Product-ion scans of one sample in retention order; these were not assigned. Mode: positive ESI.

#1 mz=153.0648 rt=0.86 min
strong (>30%): 153.0648
medium (5-30%): 136.0381
weak (<5%): 82.0141 97.0061 106.9940 110.9777 122.0272 125.0096 125.0669 135.1139 135.9416 136.0799

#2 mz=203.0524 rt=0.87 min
strong (>30%): 84.9584 113.9684 118.9415 141.9596 159.9694
medium (5-30%): 97.9683 106.9389 116.9943 125.9790 128.9521 132.9692 136.9510 143.0655 145.0204 145.0656 147.0002 152.9735 160.9904 161.0112 163.9420 178.9990 181.0379

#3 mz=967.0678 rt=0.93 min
strong (>30%): 922.0082 923.0193
medium (5-30%): 134.9982 229.9150 284.0986 321.9208 342.9212 452.9575 454.9271 528.3521 545.9453 556.8109 616.6218 657.9779 677.9736 708.1024 718.9066 729.7144 741.2954 778.3549 792.9045 807.9951

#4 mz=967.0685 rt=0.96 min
strong (>30%): 922.0077
medium (5-30%): 113.0175 203.0628 207.9168 229.9224 249.9278 276.9717 284.7969 357.0088 360.9512 364.8819 366.7268 396.0041 454.9284 522.8393 545.9596 620.0507 705.7291 770.6926 789.9964 800.7342 815.9459

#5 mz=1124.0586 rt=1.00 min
strong (>30%): 203.0519 943.9913
medium (5-30%): 120.9895 123.9401 192.0662 200.0138 206.1148 209.0957 387.8806 396.9163 443.9856 495.9865 634.8127 707.4806 751.9009 760.9349 837.7778 945.0336 979.7828 1022.9208 1044.6550 1119.9493

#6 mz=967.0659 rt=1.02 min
strong (>30%): 922.0056
medium (5-30%): 114.8946 203.0517 229.9261 236.9690 304.9580 328.9686 361.0178 420.6908 512.4637 537.7249 558.1959 565.9578 583.9731 619.7283 659.2352 677.9728 739.9807 747.9580 923.0299 924.0183 962.9865

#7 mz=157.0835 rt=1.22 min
strong (>30%): 157.0826
medium (5-30%): 87.9458 88.9327 97.0618 97.9692 102.9670 106.9909 110.9634 114.0913 116.9706 132.9905 140.1054 142.9868

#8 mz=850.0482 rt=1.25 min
strong (>30%): 808.0007
medium (5-30%): 157.0794 232.9252 259.9478 278.1345 300.7975 317.9434 389.0203 440.9458 451.9566 523.9523 542.9591 606.9174 675.9700 677.0585 690.2974 769.9915 779.3326 808.9951 810.0141 813.2158 850.0359

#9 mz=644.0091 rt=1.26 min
strong (>30%): 644.0076
medium (5-30%): 224.9983 261.9291 274.8835 278.0695 278.9202 294.7979 298.0750 311.1580 388.0273 425.9238 491.9193 527.0115 567.1660 602.6304
weak (<5%): 399.9924

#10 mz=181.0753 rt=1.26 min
strong (>30%): 141.9590 159.9673 181.0720
medium (5-30%): 84.9624 96.9703 97.9670 98.0582 106.9900 114.1053 117.0529 123.0440 126.9960 129.9796 130.9483 130.9633 134.0107 138.0633 140.9503 157.9750 162.0862 162.9696 177.9798

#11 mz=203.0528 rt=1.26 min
strong (>30%): 84.9571 118.9423 136.9516 141.9606 159.9685
medium (5-30%): 97.9675 99.9476 114.9344 117.9338 130.9668 134.9725 145.0655 146.0648 154.9634 157.0140 160.9848 163.0301 177.9761 179.0024 181.0426 187.0915 192.9945

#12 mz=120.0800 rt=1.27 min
strong (>30%): 120.0799
medium (5-30%): 79.0719 101.0601 103.1158

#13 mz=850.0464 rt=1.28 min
strong (>30%): 808.0005 809.0082
medium (5-30%): 99.0217 146.0581 151.9856 182.9748 223.9340 227.9258 247.9327 254.9676 325.8938 328.9641 431.9538 471.9370 521.8909 637.9878 649.7550 730.2991 792.4210 809.5542 809.9896 850.0502

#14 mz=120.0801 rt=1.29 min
strong (>30%): 120.0809
medium (5-30%): 79.0741 88.0235 107.0211 113.9648
weak (<5%): 93.0322

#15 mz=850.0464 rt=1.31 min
strong (>30%): 807.9986
medium (5-30%): 106.9655 151.9393 245.9405 269.8774 300.0959 319.9295 367.8927 429.9694 456.9492 460.9911 583.9730 631.9847 650.6973 665.8500 679.9905 693.9993 716.0923 730.9005 807.8813 809.0126 850.0589

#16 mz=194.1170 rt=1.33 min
strong (>30%): 135.0449 194.1187
medium (5-30%): 84.9582 95.0809 106.9904 113.9662 127.9617 130.9652 131.0903 135.1123 138.9996 146.9954 148.9753 164.9748 170.9389 175.9167 177.0124 185.9916
weak (<5%): 183.0113

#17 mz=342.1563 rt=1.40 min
strong (>30%): 110.0690 342.1523
medium (5-30%): 110.0911 116.0500 128.9836 143.9818 153.0580 163.0370 172.9711 191.0610 196.0852 202.9066 205.1148 211.1481 225.1231 235.1028 241.0891 296.1459 297.1522 299.0040 317.1921 324.0926

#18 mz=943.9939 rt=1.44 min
strong (>30%): 943.9937
medium (5-30%): 157.0861 207.1066 212.9661 213.1351 245.9388 292.9725 321.0037 349.9903 476.2509 480.9631 487.5297 488.7184 567.8321 609.0652 609.6948 681.5267 684.9746 749.9016 792.8277 797.4232 921.9510

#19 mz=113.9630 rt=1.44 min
strong (>30%): 113.9627
weak (<5%): 90.9464

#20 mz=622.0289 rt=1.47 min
strong (>30%): 622.0295
medium (5-30%): 331.9496 393.9684 540.0073
weak (<5%): 125.9903 167.9400 203.9673 227.9242 229.9225 242.9277 245.9343 267.9431 290.9300 291.9431 292.9201 311.9576 409.2754 413.9769 455.9778 457.9823 475.9927 477.9906

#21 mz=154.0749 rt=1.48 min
strong (>30%): 113.9632 154.0738
medium (5-30%): 84.0551 105.0393 115.0033 121.0337 125.0546 131.9737

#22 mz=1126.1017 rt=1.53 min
strong (>30%): 188.0703 205.0979 922.0090
medium (5-30%): 146.0592 189.0740 206.0990 923.0109
weak (<5%): 144.0799 159.0895 188.0372 205.0605 789.9896

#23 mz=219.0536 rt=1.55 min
strong (>30%): 173.0508 191.0565 209.0678 219.0547
medium (5-30%): 112.9895 115.0094 133.0184 154.0713 158.0880 160.0508 160.9752 165.0888 171.0404 172.1311 173.1418 177.9604 183.0313 189.0399 202.0460 204.1395 205.0123 207.0536

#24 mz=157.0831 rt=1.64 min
strong (>30%): 157.0829
medium (5-30%): 102.0052 112.1108 117.0555 124.9992 130.0651 133.9781 138.9998 139.0777 150.0451
weak (<5%): 103.8773 114.0506 115.0053 128.9514 131.0546

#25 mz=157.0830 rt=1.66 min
strong (>30%): 140.1088 157.0840
medium (5-30%): 95.0836 97.0592 103.0363 106.8643 106.9901 112.1083 116.9759 131.0661 139.0789 141.1088 147.0344
weak (<5%): 115.9642

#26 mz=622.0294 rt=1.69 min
strong (>30%): 622.0281
medium (5-30%): 245.9482 269.9398 287.9525 540.0071
weak (<5%): 164.9613 165.9464 192.9082 225.9340 227.9249 229.9239 254.9197 329.9604 331.9582 334.9357 391.9748 393.9604 399.0934 416.9638 455.9774 475.9981 558.0168

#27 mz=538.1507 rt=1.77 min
strong (>30%): 151.0998 168.1016 180.0444 198.0572
medium (5-30%): 95.0099 122.0952 136.0744 150.0916 165.0219 165.0648 181.0532 199.0617 269.1331 295.1378 334.0866 341.0958 356.1780 454.0233 463.0224 498.4881 499.0069 538.1446

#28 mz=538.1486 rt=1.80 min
strong (>30%): 136.0770 151.0978 198.0583 507.5043
medium (5-30%): 121.0876 124.9921 150.0894 165.0651 168.0995 199.0568 243.1226 246.9193 249.0834 312.7637 318.1476 341.0610 341.0955 344.0758 440.2310 477.0095 498.5014 498.9891

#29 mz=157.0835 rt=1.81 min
strong (>30%): 157.0842
medium (5-30%): 77.0032 85.0635 97.0640 98.0664 100.9658 105.0341 113.9622 115.9692 128.9571 139.0741
weak (<5%): 113.9838

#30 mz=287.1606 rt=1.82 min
strong (>30%): 120.0794 166.0858 195.1107 254.1589
medium (5-30%): 110.0584 112.0882 131.0476 133.0207 142.0207 151.0462 157.1071 167.1252 168.0438 169.0586 172.9571 177.1033 193.1538 194.1256 196.1194 209.1383 237.1329 255.1599

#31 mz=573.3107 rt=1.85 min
strong (>30%): 573.3134
medium (5-30%): 154.9431 155.0836 166.1353 173.0316 237.1359 238.0452 254.0649 260.0749 272.0452 276.1587 304.0723 309.0814 409.2262 414.0961 415.1029 417.2138 418.2133 453.0289 514.2783 556.2750 556.2974

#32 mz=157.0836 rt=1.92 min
strong (>30%): 157.0820
medium (5-30%): 90.9763 113.0603 115.9629 116.9795 117.9367 128.9495 131.9741 139.1099 143.9780

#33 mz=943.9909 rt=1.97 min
strong (>30%): 943.9776
medium (5-30%): 157.0818 171.1017 186.0784 195.1011 197.0486 232.9849 250.1071 258.0052 296.9471 371.1417 432.1600 676.5483 705.9911 708.6463 732.8498 807.5190 814.8586 842.5583 866.8582 875.0934 942.4479

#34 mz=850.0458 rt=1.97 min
strong (>30%): 808.0031 850.0510
medium (5-30%): 156.0714 167.9396 185.9444 228.9063 232.9880 235.9780 245.9355 269.9889 271.9452 394.9689 438.0204 442.9801 482.9848 556.9869 569.0868 612.9084 661.8693 664.9792 675.9888 809.0033

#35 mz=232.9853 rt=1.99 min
strong (>30%): 232.9848
medium (5-30%): 84.9585 131.9269 135.0570 139.9629 141.9546 153.0222 153.0889 173.0788 181.0132 190.0262 230.1580

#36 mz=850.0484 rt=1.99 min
strong (>30%): 232.9842 807.9985
medium (5-30%): 138.0566 227.9259 319.9296 438.0309 442.9887 503.9441 585.0219 665.9756 675.9837 682.8559 774.4719 787.6799 808.9902 850.0467
weak (<5%): 155.0012 248.9125 472.9880 473.9851 730.3107 806.2422

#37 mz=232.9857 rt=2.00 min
strong (>30%): 232.9857
medium (5-30%): 81.0689 124.9998 125.0709 125.9834 144.9525 145.0271 151.1095 152.1012 153.0241 154.0286 173.0455 173.0817 189.0207 192.9351 193.9050 197.1096 213.9278
weak (<5%): 174.0992 207.0235

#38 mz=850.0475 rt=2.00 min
strong (>30%): 232.9843 808.0057
medium (5-30%): 120.0697 155.9877 156.0661 215.1234 225.0398 227.9338 250.9822 256.9696 286.8949 339.9398 388.8602 442.9834 503.9638 565.4366 635.9703 664.9600 675.9896 809.0110 809.9991 850.0513

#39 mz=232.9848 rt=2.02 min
strong (>30%): 232.9845
medium (5-30%): 84.9585 130.9452 153.0270 205.0101
weak (<5%): 125.9270 125.9861 143.9469 143.9940 173.1139 174.0384 185.9850 215.1325

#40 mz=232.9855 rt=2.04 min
strong (>30%): 232.9843
medium (5-30%): 113.9660 153.0268 171.0322 191.0849 192.9467
weak (<5%): 77.0038 144.8483 228.8549

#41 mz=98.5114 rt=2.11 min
strong (>30%): 87.0026 96.0078
medium (5-30%): 76.9997 85.9993 87.9962 88.0237 96.9986

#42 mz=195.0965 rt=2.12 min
strong (>30%): 92.0203 135.0432 138.0674 153.0213 158.0752
medium (5-30%): 113.9616 114.9667 134.9851 146.9986 155.0368 177.1252 178.1195 179.0381 180.9150 188.9628

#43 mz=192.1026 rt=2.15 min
strong (>30%): 192.1020
medium (5-30%): 84.9620 107.0463 108.9855 109.0413 115.0062 131.9248 132.0061 132.0467 132.9656 134.0926 135.0445 146.0589 149.0111 150.0867 150.9396 168.9497 170.9723 174.0541 175.0133 187.0289

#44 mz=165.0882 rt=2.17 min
strong (>30%): 165.0888
medium (5-30%): 84.9597 106.0374 109.1030 120.0832 122.0208 123.0508 125.0823 125.9855 138.0513 142.0073 146.0106 150.0630 162.0134

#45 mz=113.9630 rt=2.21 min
strong (>30%): 113.9638
medium (5-30%): 88.0771 90.9487
weak (<5%): 97.9653

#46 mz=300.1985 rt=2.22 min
strong (>30%): 193.1388 300.1978
medium (5-30%): 81.0692 102.0892 123.1151 146.0503 193.1112 202.1096 216.1221
weak (<5%): 95.0835 126.0574 142.1518 159.0670 178.9018 206.1472 223.0216 228.0370 229.1253 242.1405 260.0574 279.0549 291.9873

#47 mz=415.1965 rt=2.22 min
strong (>30%): 85.0293 123.1173 132.1047 157.0823 175.0353 176.0949 202.1028 203.0481 216.1328 219.1245 229.8890 238.0447 250.9428 253.1629 296.1286 303.0165 335.0448 340.6512 350.1664 367.0092 392.9853 397.1848

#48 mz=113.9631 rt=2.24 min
strong (>30%): 113.9643
medium (5-30%): 86.0036 100.9301 112.0330

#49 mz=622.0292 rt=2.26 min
strong (>30%): 622.0308
medium (5-30%): 539.9984
weak (<5%): 158.0787 184.9643 206.9680 207.9235 228.9117 241.1417 243.9375 247.9356 254.9253 267.9409 270.0474 287.9493 289.9438 290.9303 291.9401 329.9566 331.9542 393.9726 409.1675 428.9453

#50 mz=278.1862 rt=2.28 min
strong (>30%): 123.1159 258.1669 278.1846
medium (5-30%): 83.0591 115.0366 132.1058 137.1010 140.1435 144.9903 149.0238 155.1047 158.0087 171.1221 179.1441 200.0308 200.9230 202.1141 202.9923 237.0727 242.1351 245.1762 257.9515

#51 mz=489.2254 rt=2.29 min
strong (>30%): 285.1309
medium (5-30%): 110.0706 120.0787 136.0733 138.0943 159.0930 166.0640 212.1216 213.1322 239.8654 257.1327 258.1444 269.0697 286.1503 299.0203 303.0912 352.1694 362.9467 414.1741 429.1808 449.7922 487.3407

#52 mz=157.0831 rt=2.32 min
strong (>30%): 157.0831
medium (5-30%): 101.0589 106.0280 109.0423 113.9674 115.9639 116.9863 127.0486 132.9739 142.9836 143.0139
weak (<5%): 100.9674

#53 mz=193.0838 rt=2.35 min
strong (>30%): 119.0868 135.0450 169.9522 181.0898 193.0874
medium (5-30%): 81.0372 121.0813 128.9747 133.0864 146.9951 149.0119 163.0537 164.9832 165.0437 169.0675 177.0181 180.9716

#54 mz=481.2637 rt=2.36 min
strong (>30%): 481.2613
weak (<5%): 104.1096 166.0610 187.0713 188.9864 257.0764 259.0119 265.9790 266.1197 284.1287 286.9870 291.0485 294.0492 299.1412 301.1107 308.2702 310.9005 314.1673 375.3448 388.9796 407.1365 457.0472

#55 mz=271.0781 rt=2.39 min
strong (>30%): 271.0775
medium (5-30%): 85.0302 85.9173 118.9938 123.0434 145.0148 163.1464 177.0007 177.0903 180.0775 185.0353 187.1113 194.9503 197.0823 200.0819 203.0181 208.0319 208.1036 211.9443 220.1388 229.0442 231.0988

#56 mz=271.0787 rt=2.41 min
strong (>30%): 271.0804
medium (5-30%): 168.9849 192.0400 197.0769 211.1302 218.9582 225.0352 226.0594 237.0284 248.9074 249.0325
weak (<5%): 129.9799 137.0549 139.0720 179.0283 189.1284 225.0700

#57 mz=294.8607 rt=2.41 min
strong (>30%): 81.0723 123.1176 145.0493 159.9756 168.0377 193.1412 202.1065 215.0789 216.1226 223.8262 232.1613 234.0858 234.9940 245.1487 265.0257 293.1193 293.1880
medium (5-30%): 102.9416 140.1439 164.0585 229.0401 259.0370

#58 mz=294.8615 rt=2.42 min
strong (>30%): 84.0792 102.0918 143.0965 145.0504 161.9985 171.0317 173.1192 184.1295 187.0839 193.1159 193.1359 202.1061 216.1229 223.8197 230.1289 250.1548 251.1567 252.9511 284.1983 290.9565
medium (5-30%): 85.0071 224.9985

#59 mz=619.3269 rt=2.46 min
strong (>30%): 141.0674 200.0721 224.0978 227.9246 254.9222 280.9055 287.9378 290.9351 331.2021 339.1357 353.9496 357.1378 375.1529 393.9667 416.9849 452.2092 455.9939 470.2217 477.9911 491.7577 540.0054 601.3172

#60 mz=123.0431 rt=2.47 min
strong (>30%): 123.0459
medium (5-30%): 79.0504 81.0682 113.9676

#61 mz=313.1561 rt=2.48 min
strong (>30%): 120.0798 313.1526
medium (5-30%): 109.1017 121.0866 123.1001 136.0721 137.0859 166.0786 173.1496 197.0863 216.1218 230.0243 237.1089 247.0836 271.9901 278.9460 282.0289 285.0616 296.0279 297.2425 311.1679 311.2682

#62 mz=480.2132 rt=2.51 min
strong (>30%): 285.1225 480.2117
medium (5-30%): 102.0533 152.0711 194.0858 195.0846 198.1274 224.1089 225.1018 227.1178 239.1166 251.1187 267.1113 287.1190 287.1530 288.1371 316.1012 357.1656 375.1695 376.1783 435.1865 463.1791

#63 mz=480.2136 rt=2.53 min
strong (>30%): 480.2138
medium (5-30%): 132.1018 152.0710 179.9441 194.0850 195.0872 197.1066 225.1040 253.1272 255.1223 259.1514 267.1166 273.9808 282.1152 285.1245 307.0010 315.1450 340.1456 357.1593 359.1543 375.1671 460.2856

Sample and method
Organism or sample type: Homo sapiens
Mass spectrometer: maXis 4G
Preparation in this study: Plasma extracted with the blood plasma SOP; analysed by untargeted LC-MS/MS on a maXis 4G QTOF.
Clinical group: liver cirrhosis
Material: blood plasma
Dataset: Nobel twin study blood plasma
MassIVE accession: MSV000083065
